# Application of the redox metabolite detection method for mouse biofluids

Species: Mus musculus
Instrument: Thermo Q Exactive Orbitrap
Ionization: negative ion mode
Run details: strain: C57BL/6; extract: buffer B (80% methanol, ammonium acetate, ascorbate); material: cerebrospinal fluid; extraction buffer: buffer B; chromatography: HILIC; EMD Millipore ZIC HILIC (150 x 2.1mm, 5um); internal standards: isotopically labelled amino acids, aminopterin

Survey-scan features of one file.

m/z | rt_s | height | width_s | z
428.006 | 660 | 5.3e4 | 10 | -
406.024 | 660 | 5.1e4 | 11 | 1
132.030 | 660 | 4.6e4 | 15 | -
227.071 | 660 | 4.0e4 | 21 | -
350.926 | 660 | 3.8e4 | 32 | -
134.047 | 660 | 3.1e4 | 9 | -
259.976 | 660 | 2.6e4 | 10 | -
163.113 | 660 | 2.1e4 | 13 | -
159.103 | 660 | 2.0e4 | 39 | -
152.989 | 660 | 2.0e4 | 20 | -
153.031 | 660 | 1.9e4 | 53 | -
142.981 | 660 | 1.9e4 | 42 | -
209.030 | 660 | 1.9e4 | 35 | -
254.989 | 660 | 1.7e4 | 15 | -
82.030 | 660 | 1.7e4 | 9 | -
449.988 | 661 | 2.7e4 | 13 | -
112.988 | 662 | 6.5e4 | 13 | -
237.995 | 662 | 6.0e4 | 11 | -
394.966 | 662 | 4.4e4 | 7 | -
127.040 | 662 | 2.9e4 | 24 | -
199.134 | 662 | 2.5e4 | 48 | -
94.984 | 662 | 2.3e4 | 13 | -
231.978 | 662 | 2.1e4 | 10 | -
152.983 | 662 | 2.0e4 | 11 | -
175.036 | 662 | 1.8e4 | 9 | -
306.945 | 662 | 1.8e4 | 14 | -
141.056 | 662 | 1.7e4 | 13 | -
123.902 | 662 | 1.6e4 | 9 | -
290.971 | 664 | 7.6e4 | 41 | -
103.051 | 665 | 2.1e4 | 9 | -
90.028 | 665 | 2.0e4 | 64 | -
361.042 | 665 | 2.0e4 | 14 | -
151.051 | 665 | 2.0e4 | 20 | -
370.938 | 665 | 1.9e4 | 31 | -
221.118 | 665 | 1.9e4 | 43 | -
455.095 | 667 | 2.2e4 | 12 | -
488.110 | 668 | 2.3e4 | 21 | -
396.936 | 669 | 2.0e4 | 24 | -
197.155 | 669 | 2.0e4 | 9 | -
289.115 | 669 | 1.8e4 | 9 | -
356.943 | 671 | 4.1e4 | 24 | -
297.153 | 671 | 3.8e4 | 17 | -
303.084 | 671 | 2.6e4 | 9 | -
134.047 | 671 | 2.1e4 | 9 | -
137.967 | 671 | 1.9e4 | 11 | -
466.988 | 671 | 1.9e4 | 11 | -
130.095 | 671 | 1.7e4 | 13 | -
394.965 | 672 | 4.1e4 | 7 | -
241.035 | 672 | 3.2e4 | 23 | -
406.903 | 673 | 3.4e4 | 31 | -
199.025 | 673 | 2.8e4 | 35 | -
131.071 | 673 | 2.3e4 | 88 | -
142.015 | 673 | 2.2e4 | 24 | -
149.061 | 673 | 1.7e4 | 18 | -
122.033 | 676 | 3.7e4 | 218 | -
259.022 | 676 | 3.6e4 | 15 | -
123.902 | 676 | 2.3e4 | 26 | -
192.920 | 676 | 2.3e4 | 37 | -
292.891 | 676 | 2.1e4 | 26 | -
130.051 | 676 | 1.8e4 | 83 | -
145.014 | 678 | 3.9e4 | 44 | -
158.944 | 678 | 3.5e4 | 35 | -
174.955 | 678 | 3.4e4 | 33 | -
326.188 | 678 | 3.4e4 | 19 | -
241.012 | 678 | 2.3e4 | 10 | -
127.999 | 678 | 1.9e4 | 20 | -
103.004 | 678 | 1.7e4 | 15 | -
265.148 | 680 | 1.3e5 | 23 | -
232.925 | 680 | 1.0e5 | 23 | -
279.053 | 680 | 5.5e4 | 8 | -
394.965 | 680 | 4.5e4 | 3 | -
224.916 | 680 | 4.3e4 | 14 | -
180.973 | 680 | 2.8e4 | 13 | -
140.981 | 680 | 2.8e4 | 15 | -
187.025 | 680 | 2.7e4 | 26 | -
208.935 | 680 | 2.4e4 | 33 | -
290.052 | 680 | 2.4e4 | 20 | -
313.931 | 680 | 2.3e4 | 11 | -
259.013 | 680 | 2.2e4 | 4 | -
294.135 | 680 | 2.0e4 | 14 | -
105.936 | 680 | 1.7e4 | 13 | -
309.174 | 680 | 1.7e4 | 20 | -
153.092 | 682 | 2.7e4 | 81 | -
312.914 | 682 | 2.3e4 | 18 | -
118.952 | 682 | 2.2e4 | 44 | -
246.945 | 682 | 1.7e4 | 13 | -
394.851 | 683 | 1.7e4 | 32 | -
134.047 | 684 | 2.6e4 | 18 | -
213.143 | 684 | 2.5e4 | 46 | -
207.139 | 684 | 1.8e4 | 44 | -
360.888 | 684 | 1.8e4 | 11 | -
328.879 | 685 | 4.0e4 | 25 | -
140.978 | 686 | 1.0e5 | 39 | -
334.896 | 686 | 3.7e4 | 19 | -
244.906 | 686 | 3.6e4 | 23 | -
394.966 | 686 | 3.5e4 | 4 | -
185.009 | 686 | 3.0e4 | 18 | -
194.940 | 686 | 2.8e4 | 42 | -
459.327 | 686 | 1.8e4 | 22 | -
121.066 | 686 | 1.7e4 | 13 | -
